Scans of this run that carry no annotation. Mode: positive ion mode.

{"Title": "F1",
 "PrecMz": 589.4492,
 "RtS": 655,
 "MZ": [156.0763, 186.0872, 193.0489, 199.0894, 211.0616, 243.1253, 307.1148, 419.2433, 420.2381, 463.3044, 531.3629, 587.4059, 587.5067, 589.4446],
 "relInt": [2, 2, 2, 2, 2, 3, 2, 2, 2, 6, 3, 2, 2, 100]}

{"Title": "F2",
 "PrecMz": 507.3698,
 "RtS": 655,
 "MZ": [147.0420, 193.0483, 211.0659, 225.0808, 283.1346, 332.8105, 393.2221, 395.2417, 467.8029, 485.8185, 505.3520, 507.3652],
 "relInt": [2, 2, 3, 2, 3, 3, 2, 2, 2, 2, 15, 100]}

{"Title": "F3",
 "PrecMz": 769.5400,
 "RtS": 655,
 "MZ": [184.0712, 195.0020, 314.1362, 317.2243, 334.1682, 421.2545, 422.2595, 430.2940, 477.3159, 486.3465, 605.3984, 714.4879, 767.4881, 769.5332],
 "relInt": [20, 43, 18, 15, 32, 45, 17, 42, 17, 18, 40, 31, 16, 100]}

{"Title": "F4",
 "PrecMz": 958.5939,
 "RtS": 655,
 "MZ": [324.1947, 352.1870, 380.1868, 398.1948, 416.2082, 473.2754, 605.4039, 840.5725, 898.5529, 899.5886, 900.5833, 955.6118, 956.6126, 958.5842],
 "relInt": [9, 14, 10, 10, 7, 6, 19, 6, 23, 16, 10, 7, 6, 100]}

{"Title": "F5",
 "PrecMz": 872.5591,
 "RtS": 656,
 "MZ": [326.1733, 344.1844, 354.1711, 372.1812, 373.1838, 390.1924, 391.1921, 593.2751, 594.2753, 752.5029, 812.5262, 813.5488, 814.5521, 872.5505],
 "relInt": [10, 12, 8, 15, 7, 15, 6, 12, 8, 9, 26, 15, 7, 100]}

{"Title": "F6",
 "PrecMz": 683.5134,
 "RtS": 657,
 "MZ": [233.0820, 234.1522, 244.1322, 251.0933, 262.1457, 290.1384, 306.1308, 308.1503, 516.3311, 519.3660, 520.3694, 574.3383, 576.3478, 628.4540],
 "relInt": [26, 25, 34, 47, 26, 33, 28, 100, 28, 74, 30, 26, 49, 83]}

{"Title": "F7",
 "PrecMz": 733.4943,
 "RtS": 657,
 "MZ": [184.0712, 253.0690, 279.1541, 323.1133, 449.2116, 521.3036, 561.3384, 589.5551, 591.5551, 603.3505, 621.3604, 622.3848, 731.5222, 733.4839],
 "relInt": [10, 8, 9, 13, 12, 9, 10, 17, 9, 9, 13, 14, 8, 100]}

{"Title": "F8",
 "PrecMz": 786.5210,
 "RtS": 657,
 "MZ": [184.0723, 282.1505, 300.1581, 318.1703, 328.1556, 346.1659, 347.1689, 364.1740, 554.3488, 614.3658, 674.3890, 726.4918, 727.5022, 786.5139],
 "relInt": [4, 4, 11, 11, 5, 16, 6, 6, 5, 6, 4, 13, 8, 100]}

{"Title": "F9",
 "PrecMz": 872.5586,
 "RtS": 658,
 "MZ": [298.1843, 326.1770, 344.1855, 354.1702, 372.1825, 373.1797, 390.1923, 533.2556, 592.2710, 593.2726, 752.5054, 812.5273, 813.5416, 872.5507],
 "relInt": [6, 10, 9, 6, 13, 5, 8, 5, 7, 7, 4, 11, 8, 100]}

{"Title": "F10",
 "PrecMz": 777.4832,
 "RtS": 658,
 "MZ": [184.0754, 249.1089, 259.0983, 277.1082, 295.1198, 328.1480, 334.1663, 346.1653, 420.2356, 605.3195, 773.5161, 774.5134, 775.5146, 777.4757],
 "relInt": [21, 17, 32, 23, 27, 23, 20, 24, 16, 15, 20, 67, 47, 100]}

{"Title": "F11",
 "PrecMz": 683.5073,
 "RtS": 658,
 "MZ": [216.1376, 251.0894, 262.1422, 288.1231, 290.1387, 308.1503, 519.3649, 520.3631, 572.3931, 574.3283, 576.3531, 626.4349, 628.4549, 683.4978],
 "relInt": [17, 21, 29, 16, 21, 39, 81, 27, 17, 16, 29, 18, 51, 100]}

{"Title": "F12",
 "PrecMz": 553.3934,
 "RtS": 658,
 "MZ": [95.0912, 169.0766, 298.3505, 550.6242, 551.3689, 551.5045, 551.6315, 553.3885],
 "relInt": [7, 8, 6, 13, 9, 11, 7, 100]}

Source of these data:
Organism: Cyanobacteria
MS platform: maXis
Preparation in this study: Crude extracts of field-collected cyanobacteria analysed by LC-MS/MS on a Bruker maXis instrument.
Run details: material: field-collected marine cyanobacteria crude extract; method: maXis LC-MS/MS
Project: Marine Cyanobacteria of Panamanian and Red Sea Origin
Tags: cyanobacteria
